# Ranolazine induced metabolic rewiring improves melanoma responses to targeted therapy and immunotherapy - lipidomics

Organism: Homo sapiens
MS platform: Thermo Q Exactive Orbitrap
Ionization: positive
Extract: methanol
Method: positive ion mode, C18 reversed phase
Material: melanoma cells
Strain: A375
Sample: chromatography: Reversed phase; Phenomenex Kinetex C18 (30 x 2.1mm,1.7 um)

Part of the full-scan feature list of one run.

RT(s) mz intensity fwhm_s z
8 132.1438 1.5e4 6 -
8 173.1328 1.2e4 4 -
13 484.7404 3.1e5 5 -
13 166.9342 2.6e5 11 -
14 150.0137 3.1e5 9 -
14 164.0293 2.8e5 8 -
15 422.7404 2.9e5 7 -
17 528.8533 3.3e5 6 -
17 240.8597 2.4e5 11 -
18 582.9947 3.3e5 5 -
18 300.8626 3.0e5 13 -
18 588.8560 2.9e5 3 -
18 204.9675 2.8e5 5 -
18 144.0478 2.7e5 9 -
18 358.8214 2.6e5 11 -
19 627.1395 2.3e5 5 -
20 499.2495 3.1e5 7 -
20 381.3406 3.0e5 6 -
21 195.0804 3.1e5 6 -
21 127.0391 2.8e5 6 -
21 302.1442 2.3e5 17 -
21 231.0651 1.9e5 6 -
21 158.9219 1.8e5 6 -
21 191.0766 1.7e5 7 -
23 376.1952 2.7e5 5 -
23 431.2180 2.0e5 6 -
23 274.9900 1.7e5 4 -
23 273.1673 1.6e5 31 -
23 353.2659 1.6e5 5 -
23 459.2131 1.4e5 7 -
24 184.0735 3.0e5 28 -
24 335.1253 1.4e5 22 -
25 430.2215 8.1e4 10 -
25 166.0864 6.0e4 9 -
25 351.1782 5.5e4 14 -
25 293.2096 4.8e4 19 -
26 426.9878 7.4e4 10 -
26 331.2092 5.7e4 15 -
27 399.1909 1.6e5 9 -
27 262.9816 1.5e5 20 -
27 295.1519 9.1e4 16 -
27 251.1253 7.4e4 18 -
27 358.1653 6.7e4 6 -
27 325.1624 6.7e4 15 -
27 428.0368 6.1e4 24 -
27 279.1206 5.9e4 14 -
27 140.0683 5.9e4 18 -
27 425.2867 5.0e4 10 -
27 168.1359 4.8e4 19 -
27 337.1625 4.6e4 15 -
27 556.9959 3.9e4 5 -
27 365.1368 3.7e4 14 -
27 434.9633 3.5e4 5 -
29 299.2218 8.7e4 10 -
29 317.1151 7.5e4 11 -
29 413.2669 6.9e4 10 -
29 311.1466 6.3e4 14 -
29 228.9836 5.4e4 6 -
29 180.9786 5.0e4 21 -
29 147.1129 4.8e4 17 -
29 270.9566 3.6e4 9 -
30 435.1686 2.8e5 9 1
30 377.1155 1.2e5 9 -
30 261.1098 8.9e4 18 -
30 293.1359 6.5e4 16 -
30 508.0040 4.7e4 31 -
30 385.1840 4.3e4 13 -
30 353.1944 4.1e4 14 -
30 439.2298 3.3e4 9 -
30 281.1367 3.2e4 17 -
30 315.1788 3.1e4 14 -
31 215.1252 9.0e4 24 -
31 195.1468 4.3e4 19 -
31 309.1312 3.8e4 15 -
32 145.0974 2.8e4 79 -
34 128.1073 2.1e5 137 -
34 313.2377 9.0e4 13 -
34 155.1237 5.4e4 20 -
34 473.2653 3.1e4 12 -
34 146.1179 2.5e4 79 -
34 332.2882 2.3e4 38 -
35 188.1759 1.6e5 24 -
35 158.1654 1.3e5 27 -
35 170.0944 3.9e4 17 -
36 278.8812 2.7e4 36 -
36 167.0707 2.0e4 49 -
36 172.1528 1.6e4 17 -
38 501.1314 5.7e4 9 -
38 463.1762 2.7e4 8 -
39 521.2292 3.1e5 9 1
39 480.2025 6.3e4 9 1
39 272.2588 2.3e4 74 -
39 489.8266 1.9e4 18 -
39 420.8227 1.7e4 9 -
40 512.0627 1.2e5 8 -
40 514.0590 4.6e4 8 -
40 628.1952 1.5e4 17 -
42 227.2233 4.4e4 35 -
42 502.8257 3.5e4 27 -
42 528.0366 3.0e4 9 -
43 369.8671 4.7e4 40 -
43 391.8489 1.7e4 9 -
43 270.2512 1.6e4 12 -
43 238.0155 1.5e4 9 -
45 277.1759 1.4e5 125 -
45 200.9970 2.1e4 45 -
47 1006.3533 3.4e4 6 -
47 642.3755 3.1e4 13 -
47 398.8410 2.6e4 38 -
47 153.1026 1.6e4 9 -
48 223.0640 1.9e5 14 -
48 241.0864 3.9e4 79 -
48 225.0433 3.0e4 17 -
48 347.8851 2.6e4 42 -
48 184.1336 2.5e4 79 -
48 225.0609 2.0e4 12 -
48 133.1015 1.6e4 6 -
48 355.2117 1.4e4 10 -
48 185.0822 1.3e4 10 -
49 181.0288 1.6e5 78 -
49 140.0021 1.1e5 83 -
49 165.0512 7.8e4 70 -
49 199.0016 4.5e4 78 -
49 504.0963 2.2e4 5 -
49 369.2629 1.8e4 19 -
49 278.1804 1.4e4 13 -
49 454.8450 1.4e4 6 -
49 170.1542 1.4e4 9 -
51 184.0822 1.3e5 87 -
51 329.2692 4.7e4 30 -
51 1032.3693 4.6e4 6 -
51 158.0128 3.7e4 72 -
51 367.2470 2.9e4 44 -
51 249.9080 2.8e4 61 -
51 356.0768 2.6e4 43 -
51 202.1805 2.5e4 56 -
51 224.0631 2.3e4 14 -
51 134.1179 2.0e4 48 -
52 129.1107 2.1e4 40 -
52 144.1022 1.9e4 60 -
52 160.1335 1.8e4 35 -
53 221.1178 8.3e4 17 -
53 294.2069 6.7e4 14 -
53 299.1625 1.9e4 5 -
55 311.2586 3.0e4 46 -
55 328.2571 2.6e4 38 -
55 203.1071 1.9e4 14 -
55 554.1770 1.8e4 39 -
56 139.9882 2.3e4 49 -
56 212.1649 1.7e4 27 -
56 229.1077 1.5e4 17 -
56 202.0928 1.4e4 10 -
56 299.1856 1.4e4 6 -
57 361.2743 1.1e5 6 -
57 621.3046 5.0e4 8 -
57 304.3005 4.3e4 51 -
57 345.2643 2.2e4 18 -
57 127.0757 1.5e4 9 -
58 464.2079 2.3e5 8 1
58 341.1391 1.2e5 8 1
58 469.1632 3.7e4 10 -
58 199.9995 3.5e4 78 -
58 177.0438 3.1e4 77 -
58 309.2275 2.0e4 53 -
58 452.3227 1.7e4 19 -
58 222.0554 1.7e4 18 -
58 142.0352 1.6e4 25 -
58 153.1026 1.5e4 8 -
60 534.2864 1.1e5 6 1
60 235.0971 3.4e4 12 -
61 354.2856 2.4e5 92 -
61 173.0814 1.8e4 22 -
61 286.2382 1.7e4 34 -
61 132.1437 1.7e4 21 -
61 216.1599 1.5e4 22 -
61 244.1912 1.5e4 27 -
61 292.1760 1.3e4 10 -
62 660.4904 6.5e4 5 -
62 704.5166 3.9e4 5 -
62 385.2739 3.5e4 9 -
62 199.1808 2.6e4 81 -
64 616.4640 8.5e4 7 -
64 758.2229 2.3e4 60 -
64 172.1529 1.8e4 16 -
64 400.3519 1.6e4 13 -
65 572.4378 1.2e5 7 -
65 272.1861 1.6e4 13 -
65 287.1487 1.5e4 12 -
65 174.1129 1.4e4 26 -
66 528.4117 1.5e5 5 -
66 363.2900 2.6e4 16 -
66 371.3277 2.2e4 27 -
66 276.1448 1.6e4 8 -
68 484.3854 1.8e5 5 1
68 468.3096 9.9e4 7 -
68 239.1493 4.9e4 87 -
68 244.1398 3.2e4 78 -
68 353.2329 1.8e4 9 -
68 404.2650 1.6e4 7 -
68 446.2389 1.5e4 13 -
69 440.3591 1.9e5 5 -
69 176.1398 3.6e4 73 -
69 341.2694 2.0e4 21 -
69 158.0492 2.0e4 40 -
69 284.2953 1.7e4 16 -
70 396.3328 1.1e5 5 -
70 685.2046 2.2e4 43 -
71 335.2797 5.3e4 7 -
71 444.3323 2.1e4 16 -
71 591.3512 1.6e4 9 -
73 345.1852 8.8e4 7 1
73 524.2994 7.5e4 10 -
73 315.1918 1.7e4 16 -
74 297.2048 8.2e4 7 -
74 257.2115 7.4e4 7 -
74 399.2505 4.0e4 49 -
74 759.2231 1.8e4 42 -
74 559.3614 1.7e4 10 -
74 419.2632 1.6e4 14 -
74 386.2541 1.6e4 16 -
74 358.2221 1.6e4 26 -
75 494.3253 1.7e5 9 1
75 200.0598 1.6e5 87 -
75 230.2483 1.1e5 57 -
75 206.0897 2.6e4 71 -
75 210.1208 2.0e4 36 -
75 517.3505 1.9e4 12 -
75 210.1132 1.8e4 29 -
75 230.1393 1.7e4 10 -
77 327.2536 1.5e5 53 -
77 722.5062 4.0e4 9 -
77 159.0331 3.6e4 83 -
77 766.5323 3.4e4 5 -
77 225.2217 2.0e4 21 -
77 209.1289 1.7e4 43 -
78 544.3409 4.6e4 7 -
78 678.4801 3.6e4 7 -
78 158.1179 3.0e4 82 -
78 334.8857 2.1e4 45 3
78 402.2858 1.7e4 12 -
79 634.4537 3.7e4 7 -
79 568.3419 3.4e4 7 -
79 482.3254 3.3e4 8 -
79 419.3158 2.1e4 47 -
79 219.2112 2.0e4 44 -
79 537.3400 1.7e4 9 -
79 180.1387 1.7e4 26 -
81 313.1440 1.2e5 48 1
81 526.2939 9.9e4 8 1
81 693.3756 6.4e4 5 -
81 152.0476 3.6e4 75 -
81 149.0600 2.9e4 78 -
81 479.3199 2.5e4 25 -
81 254.1755 2.3e4 51 -
81 645.4136 2.0e4 43 -
81 225.1128 2.0e4 22 -
81 488.3234 1.9e4 17 -
81 377.1968 1.7e4 22 -
81 180.1098 1.5e4 13 -
82 502.2940 1.8e5 8 -
82 332.3318 1.5e5 20 1
82 520.3412 9.8e4 10 -
82 318.3009 3.2e4 13 -
82 327.0087 2.8e4 81 -
82 193.1591 1.7e4 36 -
83 395.2776 2.9e5 9 1
83 431.3488 2.7e5 12 1
83 357.3007 2.2e5 16 1
83 339.2901 1.6e5 22 1
83 265.2531 1.0e5 17 1
83 466.3302 8.2e4 7 -
83 397.2939 5.8e4 13 -
83 203.1132 5.2e4 82 -
83 411.2512 4.8e4 8 -
83 253.2531 3.5e4 16 -
83 375.3114 3.4e4 12 -
83 247.2425 3.1e4 14 -
83 502.3745 3.0e4 17 -
83 251.1859 2.8e4 75 -
83 245.2268 2.6e4 38 -
83 217.1956 2.1e4 36 -
83 246.1704 1.9e4 51 -
83 448.2910 1.8e4 12 -
83 366.2645 1.7e4 10 -
84 390.3220 2.9e5 8 1
84 281.2479 8.0e4 80 -
84 508.3411 5.3e4 9 -
84 478.2952 2.7e4 5 -
84 458.3481 2.4e4 5 -
84 210.1493 2.0e4 62 -
84 211.0972 2.0e4 7 -
84 462.2907 1.8e4 23 -
84 223.2061 1.6e4 7 -
84 249.2219 1.6e4 5 -
86 298.3475 4.0e4 36 -
86 267.1722 3.9e4 51 -
86 644.4956 2.8e4 10 -
86 571.3614 2.2e4 7 -
86 210.1131 1.8e4 10 -
86 490.3380 1.7e4 9 -
87 282.2797 2.8e5 7 1
87 300.2903 1.4e5 7 -
87 403.2331 3.1e4 12 -
87 283.2272 2.1e4 56 -
88 599.3162 1.1e5 5 1
88 556.4423 5.4e4 17 -
88 600.4684 4.1e4 14 -
88 157.1227 1.8e4 46 -
90 601.3360 2.6e5 4 1
90 315.1746 1.6e5 4 1
90 284.3317 1.5e5 13 1
90 512.4165 7.2e4 20 -
90 263.2374 6.6e4 66 -
90 518.3214 5.8e4 9 -
90 342.3093 4.6e4 14 -
90 262.1654 2.1e4 47 -
90 192.0740 2.0e4 56 -
90 444.2966 1.9e4 25 -
90 152.0709 1.9e4 47 -
90 236.1649 1.7e4 20 -
91 468.3908 7.3e4 23 -
91 328.2572 2.8e4 5 -
91 416.3014 2.1e4 30 -
91 153.0550 1.8e4 9 -
91 554.1771 1.5e4 10 -
92 454.2938 1.2e5 7 -
92 302.3060 7.0e4 7 -
92 557.3238 6.6e4 4 -
92 267.1959 2.6e4 78 -
92 341.2692 2.4e4 13 -
92 185.1540 2.4e4 60 -
92 229.1076 1.9e4 17 -
94 475.3005 1.7e5 16 1
94 313.2379 1.2e5 9 -
94 326.3788 1.2e5 14 1
94 706.4547 7.1e4 8 -
94 424.3642 5.5e4 26 -
94 258.2797 4.2e4 21 -
94 658.5109 3.0e4 10 -
94 260.1175 3.0e4 79 -
94 211.1444 2.1e4 62 -
94 164.1074 1.9e4 25 -
95 299.2223 2.1e5 8 1
95 434.3400 5.0e4 8 -
95 544.3384 4.1e4 7 -
95 284.2954 2.3e4 17 -
95 380.3376 2.3e4 14 -
96 285.2067 2.3e5 7 -
96 480.3459 2.2e5 7 -
96 677.3808 1.5e5 5 -
96 530.3260 8.1e4 7 -
96 443.2409 5.8e4 13 -
96 301.2015 5.3e4 5 -
96 321.2411 5.1e4 40 -
96 614.4843 4.3e4 20 -
96 455.3855 3.9e4 31 -
96 377.2684 3.0e4 5 -
96 313.2016 3.0e4 13 -
96 535.3585 2.6e4 9 -
96 341.1584 2.5e4 17 -
96 337.2006 2.5e4 10 -
96 316.2125 2.5e4 79 -
96 283.1909 2.4e4 74 -
96 416.2653 2.3e4 57 -
96 573.3760 2.3e4 14 -
96 193.1591 1.9e4 20 -
98 482.3620 1.9e5 5 -
98 271.1909 1.7e5 7 -
98 427.2677 1.6e5 9 -
98 257.1752 1.3e5 7 -
98 341.2095 1.1e5 5 -
98 445.1951 1.0e5 5 -
98 211.2061 6.3e4 5 -
98 402.3587 5.7e4 20 -
98 287.1858 4.9e4 7 -
98 463.3386 4.0e4 8 -
98 429.2606 3.8e4 44 -
98 299.1859 3.8e4 33 -
98 509.3085 3.1e4 8 -
98 371.2799 3.0e4 16 -
98 593.3662 2.7e4 10 -
98 573.3405 2.6e4 16 -
98 210.0846 2.6e4 59 -
98 561.3405 2.5e4 7 -
98 407.2769 2.4e4 13 -
98 415.2806 2.3e4 9 -
98 315.1919 2.2e4 8 -
98 447.3070 2.2e4 10 -
98 430.3169 2.2e4 36 -
98 369.1902 2.0e4 7 -
99 243.1596 8.9e4 8 -
99 510.3571 7.3e4 8 -
99 570.4578 6.1e4 22 1
99 379.3214 3.3e4 26 -
99 446.3119 3.2e4 40 -
99 183.1384 3.2e4 82 -
99 344.2437 2.9e4 75 -
99 177.0914 2.1e4 62 -
100 412.3906 1.7e5 5 -
100 383.3163 9.9e4 7 -
